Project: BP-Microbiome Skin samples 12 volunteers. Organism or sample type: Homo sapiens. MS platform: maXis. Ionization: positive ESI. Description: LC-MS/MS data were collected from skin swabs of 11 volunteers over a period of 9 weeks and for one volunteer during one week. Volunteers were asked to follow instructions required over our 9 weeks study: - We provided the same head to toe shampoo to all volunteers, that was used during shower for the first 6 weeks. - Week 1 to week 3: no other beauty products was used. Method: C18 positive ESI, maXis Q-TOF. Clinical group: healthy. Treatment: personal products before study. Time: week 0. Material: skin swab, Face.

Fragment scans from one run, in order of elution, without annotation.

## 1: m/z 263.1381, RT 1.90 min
{115.0728 ... 23, 126.0314 ... 95, 143.9947 ... 91, 144.9625 ... 100, 145.0774 ... 61, 160.9501 ... 67, 162.0036 ... 38, 172.1105 ... 67, 192.9766 ... 84, 204.9942 ... 27, 205.2077 ... 33, 218.9780 ... 92, 227.1964 ... 69, 245.0138 ... 97, 245.1787 ... 27, 261.1263 ... 97}

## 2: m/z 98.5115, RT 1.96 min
{80.9923 ... 100}

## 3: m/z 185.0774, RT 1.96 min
{115.0557 ... 8, 122.0287 ... 34, 127.1071 ... 29, 131.0163 ... 42, 149.0114 ... 28, 151.0738 ... 28, 157.9979 ... 40, 160.9678 ... 30, 161.9757 ... 27, 163.9602 ... 22, 165.1026 ... 21, 166.9314 ... 27, 167.9733 ... 22, 175.0306 ... 23, 175.1753 ... 25, 185.0813 ... 100}

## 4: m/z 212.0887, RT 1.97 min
{86.0995 ... 25, 105.0358 ... 22, 127.0354 ... 12, 130.0863 ... 40, 138.1231 ... 16, 141.0637 ... 21, 149.0599 ... 26, 169.9500 ... 19, 193.0732 ... 25, 194.9561 ... 5, 195.1199 ... 16, 212.0849 ... 100}

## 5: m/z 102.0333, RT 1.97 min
{79.0167 ... 88, 88.0211 ... 100, 92.0977 ... 31, 97.0268 ... 81}

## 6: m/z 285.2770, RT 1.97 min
{83.0502 ... 72, 89.0611 ... 69, 111.0789 ... 91, 127.0892 ... 78, 130.0828 ... 97, 145.0127 ... 85, 149.1279 ... 74, 157.9904 ... 63, 158.9964 ... 88, 163.1467 ... 62, 187.0087 ... 72, 195.1199 ... 63, 245.0137 ... 52, 247.2186 ... 100, 251.2010 ... 77, 259.7512 ... 92, 262.0470 ... 77, 275.2422 ... 66}

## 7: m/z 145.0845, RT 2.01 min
{84.9559 ... 26, 100.0021 ... 33, 110.0054 ... 28, 125.8596 ... 3, 125.9850 ... 27, 145.0838 ... 100}

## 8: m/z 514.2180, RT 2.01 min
{110.0742 ... 41, 148.0579 ... 100, 217.0863 ... 32, 235.0873 ... 42, 238.9281 ... 36, 265.0613 ... 48, 272.9219 ... 29, 290.1191 ... 48, 312.0383 ... 30, 316.1109 ... 30, 324.9407 ... 32, 329.1360 ... 40, 337.2058 ... 38, 351.9696 ... 37, 378.1583 ... 32, 400.2956 ... 25, 409.1740 ... 31, 424.2122 ... 43, 444.9231 ... 40, 454.8994 ... 28, 457.2812 ... 26, 470.2310 ... 37, 473.1928 ... 53, 481.0915 ... 25, 494.2171 ... 27, 505.2290 ... 48, 509.2541 ... 29, 514.2188 ... 44}

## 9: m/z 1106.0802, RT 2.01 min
{183.1011 ... 36, 185.0746 ... 98, 186.0870 ... 62, 203.0859 ... 22, 371.9063 ... 29, 392.1639 ... 26, 430.2029 ... 32, 443.6911 ... 21, 488.1767 ... 26, 493.9653 ... 30, 666.0164 ... 21, 696.0417 ... 17, 719.8802 ... 17, 747.9373 ... 19, 765.8484 ... 26, 820.7453 ... 34, 902.1754 ... 16, 943.9905 ... 100, 944.9756 ... 28, 944.9918 ... 16, 945.0149 ... 25, 945.9871 ... 30, 983.3312 ... 22, 1000.8633 ... 29, 1013.6267 ... 17, 1021.9666 ... 15, 1029.0201 ... 18, 1039.9088 ... 19}

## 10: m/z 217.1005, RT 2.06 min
{97.0640 ... 49, 123.0762 ... 27, 125.0558 ... 34, 144.0782 ... 20, 150.0031 ... 13, 156.0821 ... 34, 157.9679 ... 22, 158.0678 ... 39, 164.0544 ... 50, 172.2070 ... 4, 183.1043 ... 58, 187.1256 ... 37, 191.0126 ... 27, 194.9478 ... 53, 198.1556 ... 25, 199.0970 ... 28, 200.9864 ... 17, 202.1125 ... 17, 217.1029 ... 100}

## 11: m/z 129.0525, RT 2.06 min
{84.0787 ... 82, 98.0142 ... 100, 109.0235 ... 73}

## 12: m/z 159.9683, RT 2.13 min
{97.9694 ... 38, 100.9347 ... 13, 113.0727 ... 35, 113.9602 ... 23, 117.0065 ... 37, 118.0172 ... 11, 130.9799 ... 25, 131.9692 ... 25, 136.9504 ... 27, 141.9563 ... 48, 141.9813 ... 22, 142.0286 ... 7, 148.0519 ... 41, 159.9675 ... 100}
